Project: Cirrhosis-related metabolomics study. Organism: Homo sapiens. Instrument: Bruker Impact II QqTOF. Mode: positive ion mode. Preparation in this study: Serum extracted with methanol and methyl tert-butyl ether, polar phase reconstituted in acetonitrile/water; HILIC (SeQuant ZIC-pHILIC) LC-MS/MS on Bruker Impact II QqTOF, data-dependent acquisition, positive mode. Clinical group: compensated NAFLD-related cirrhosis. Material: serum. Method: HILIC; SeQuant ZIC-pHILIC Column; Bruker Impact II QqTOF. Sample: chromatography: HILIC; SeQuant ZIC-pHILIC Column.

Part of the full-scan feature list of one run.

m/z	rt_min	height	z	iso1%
239.200	33.72	3.9e2	-	-
137.069	33.73	7.8e2	-	-
119.086	33.73	5.7e2	-	-
663.452	33.75	1.2e3	-	-
315.230	33.75	1.1e3	-	-
420.331	33.75	9.5e2	-	-
227.172	33.75	5.2e2	-	-
723.936	33.75	4.9e2	-	-
241.179	33.78	5.6e2	-	-
193.142	33.78	5.3e2	-	-
251.184	33.78	6.5e2	-	-
283.226	33.78	5.6e2	-	-
172.132	33.83	5.9e2	-	-
171.134	33.83	4.7e2	-	-
339.327	33.83	4.5e2	-	-
240.053	33.84	6.7e2	-	-
128.025	33.84	6.1e2	-	-
433.241	33.85	1.1e3	-	-
73.064	33.85	7.5e2	-	-
345.206	33.85	7.0e2	-	-
227.199	33.85	5.6e2	-	-
339.344	33.87	8.2e2	-	-
255.194	33.90	6.6e2	-	-
124.038	33.90	7.6e2	-	-
376.339	33.90	6.8e2	-	-
123.080	33.90	5.1e2	-	-
314.269	33.91	6.1e2	-	-
168.072	33.91	4.6e2	-	-
163.131	33.91	4.4e2	-	-
110.059	33.94	7.8e2	-	-
452.278	33.94	5.0e2	-	-
126.067	33.94	4.2e2	-	-
296.115	33.95	7.2e2	-	-
432.280	33.97	5.0e2	-	-
117.090	34.00	6.4e2	-	-
241.179	34.00	6.0e2	-	-
241.215	34.02	6.0e2	-	-
73.064	34.03	5.5e2	-	-
126.054	34.03	6.4e2	-	-
168.067	34.03	5.3e2	-	-
496.341	34.03	5.1e2	-	-
723.940	34.03	4.0e2	-	-
561.310	34.04	5.6e2	-	-
133.103	34.05	5.7e2	-	-
403.091	34.06	8.1e2	-	-
628.372	34.06	5.9e2	-	-
388.252	34.06	5.3e2	-	-
313.271	34.06	4.4e2	-	-
309.228	34.07	5.3e2	-	-
109.100	34.07	4.4e2	-	-
283.224	34.08	7.2e2	-	-
181.070	34.08	6.2e2	-	-
172.130	34.08	3.6e2	-	-
145.132	34.11	8.6e2	-	-
227.172	34.11	5.8e2	-	-
269.210	34.12	7.0e2	-	-
129.100	34.12	5.9e2	-	-
159.063	34.12	5.6e2	-	-
240.051	34.13	7.9e2	-	-
155.105	34.13	4.9e2	-	-
255.194	34.13	4.7e2	-	-
227.199	34.13	4.0e2	-	-
628.381	34.16	6.2e2	-	-
420.329	34.17	8.7e2	-	-
419.315	34.20	5.7e2	-	-
123.080	34.20	5.2e2	-	-
314.145	34.20	3.7e2	-	-
251.185	34.21	6.6e2	-	-
239.147	34.23	7.0e2	-	-
168.069	34.26	6.2e2	-	-
296.118	34.26	6.9e2	-	-
163.130	34.26	5.2e2	-	-
339.345	34.30	5.5e2	-	-
73.064	34.33	9.2e2	-	-
699.594	34.34	4.5e2	-	-
126.066	34.39	7.4e2	-	-
244.189	34.39	5.8e2	-	-
241.215	34.39	5.1e2	-	-
241.178	34.44	5.3e2	-	-
153.064	34.48	6.8e2	-	-
426.210	34.48	3.8e2	-	-
364.046	34.51	7.8e2	-	-
211.167	34.51	5.3e2	-	-
331.224	34.51	4.6e2	-	-
121.966	34.52	6.0e2	-	-
723.940	34.52	4.9e2	-	-
348.310	34.53	4.8e2	-	-
376.342	34.55	8.0e2	-	-
251.988	34.55	5.6e2	-	-
344.226	34.56	7.4e2	-	-
403.088	34.57	7.9e2	-	-
110.059	34.57	6.2e2	-	-
420.329	34.60	8.0e2	-	-
339.341	34.60	5.9e2	-	-
391.283	34.60	5.7e2	-	-
419.315	34.60	5.6e2	-	-
227.172	34.60	4.5e2	-	-
101.059	34.62	6.1e2	-	-
115.111	34.63	5.5e2	-	-
382.082	34.63	4.1e2	-	-
172.131	34.65	6.3e2	-	-
388.253	34.65	6.1e2	-	-
343.151	34.65	4.9e2	-	-
493.150	34.65	4.2e2	-	-
171.099	34.66	6.3e2	-	-
345.207	34.68	7.9e2	-	-
111.080	34.68	3.7e2	-	-
368.066	34.70	5.8e2	-	-
163.073	34.72	5.0e2	-	-
117.090	34.75	5.5e2	-	-
331.226	34.75	4.9e2	-	-
393.239	34.75	4.5e2	-	-
163.131	34.79	5.1e2	-	-
628.369	34.79	7.1e2	-	-
168.069	34.79	7.1e2	-	-
419.314	34.79	4.8e2	-	-
528.267	34.81	4.1e2	-	-
121.965	34.84	5.5e2	-	-
171.099	34.84	5.3e2	-	-
181.070	34.89	4.7e2	-	-
313.274	34.90	5.8e2	-	-
100.075	34.90	5.3e2	-	-
241.214	34.94	5.1e2	-	-
